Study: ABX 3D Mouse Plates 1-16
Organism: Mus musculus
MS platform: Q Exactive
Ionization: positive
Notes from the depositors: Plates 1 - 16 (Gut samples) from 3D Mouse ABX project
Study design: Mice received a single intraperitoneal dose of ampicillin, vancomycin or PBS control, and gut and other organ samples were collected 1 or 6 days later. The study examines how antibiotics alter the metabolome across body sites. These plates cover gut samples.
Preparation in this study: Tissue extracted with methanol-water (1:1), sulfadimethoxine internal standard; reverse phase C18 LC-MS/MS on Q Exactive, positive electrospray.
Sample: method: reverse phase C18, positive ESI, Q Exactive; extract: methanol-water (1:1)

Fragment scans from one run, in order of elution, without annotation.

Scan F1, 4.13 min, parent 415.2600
70.066 / 67; 72.081 / 55; 85.868 / 45; 86.097 / 102; 107.085 / 49; 109.101 / 55; 110.087 / 48; 121.104 / 51;
126.022 / 56; 127.846 / 42; 147.118 / 53; 151.076 / 67; 275.066 / 48; 415.257 / 999

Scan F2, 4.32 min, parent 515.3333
55.031 / 43; 56.071 / 38; 70.065 / 122; 72.081 / 50; 74.093 / 45; 86.096 / 116; 116.071 / 57; 120.081 / 52;
259.182 / 57; 316.977 / 56; 515.340 / 999

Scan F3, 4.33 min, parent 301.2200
55.055 / 72; 57.070 / 52; 70.066 / 59; 79.055 / 63; 93.070 / 91; 95.989 / 59; 105.070 / 67; 117.070 / 69;
119.085 / 73; 119.991 / 57; 131.085 / 94; 132.927 / 59; 157.102 / 123; 169.101 / 90; 185.096 / 106; 199.112 / 128;
265.195 / 123; 283.207 / 102; 301.216 / 999

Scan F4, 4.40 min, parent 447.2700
86.097 / 180; 303.356 / 131; 407.065 / 139; 411.223 / 602; 429.229 / 999

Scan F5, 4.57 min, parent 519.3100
148.004 / 82; 447.293 / 992; 448.294 / 122; 519.312 / 999

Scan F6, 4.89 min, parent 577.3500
72.081 / 47; 86.097 / 213; 136.076 / 62; 151.841 / 57; 368.088 / 61; 505.336 / 999; 506.338 / 95

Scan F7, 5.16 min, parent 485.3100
75.954 / 51; 115.037 / 303; 162.113 / 290; 167.957 / 69; 314.007 / 58; 393.263 / 526; 461.069 / 72; 485.312 / 999

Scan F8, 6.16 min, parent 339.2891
55.055 / 335; 57.034 / 264; 57.070 / 290; 67.055 / 364; 69.070 / 669; 71.086 / 181; 79.054 / 137; 81.070 / 437;
83.086 / 482; 85.101 / 50; 91.931 / 43; 93.070 / 233; 95.085 / 555; 97.065 / 91; 97.101 / 339; 107.086 / 170;
109.101 / 270; 111.080 / 36; 111.117 / 131; 121.101 / 260; 123.117 / 83; 125.096 / 38; 135.117 / 224; 149.132 / 110;
254.908 / 27; 265.254 / 87; 321.258 / 124; 339.292 / 999

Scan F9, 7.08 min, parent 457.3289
71.020 / 44; 80.107 / 37; 115.037 / 197; 122.018 / 49; 321.276 / 615; 322.281 / 225; 323.339 / 53; 398.220 / 46;
457.330 / 999

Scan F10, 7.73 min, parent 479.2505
62.982 / 496; 124.937 / 303; 126.021 / 61; 156.964 / 349; 343.013 / 62; 447.225 / 654; 475.336 / 58; 479.251 / 999

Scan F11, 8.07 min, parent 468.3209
129.915 / 18; 155.010 / 29; 162.088 / 19; 172.049 / 104; 173.057 / 21; 188.071 / 27; 213.089 / 43; 319.261 / 277;
468.321 / 999

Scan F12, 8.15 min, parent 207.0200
115.964 / 999; 133.975 / 346; 165.991 / 65; 184.001 / 112

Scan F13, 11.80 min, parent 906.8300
90.977 / 426; 158.964 / 610; 226.952 / 999; 362.926 / 172; 430.914 / 172

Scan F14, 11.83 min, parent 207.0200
115.964 / 999; 116.972 / 56; 133.975 / 312; 165.991 / 61; 184.001 / 103
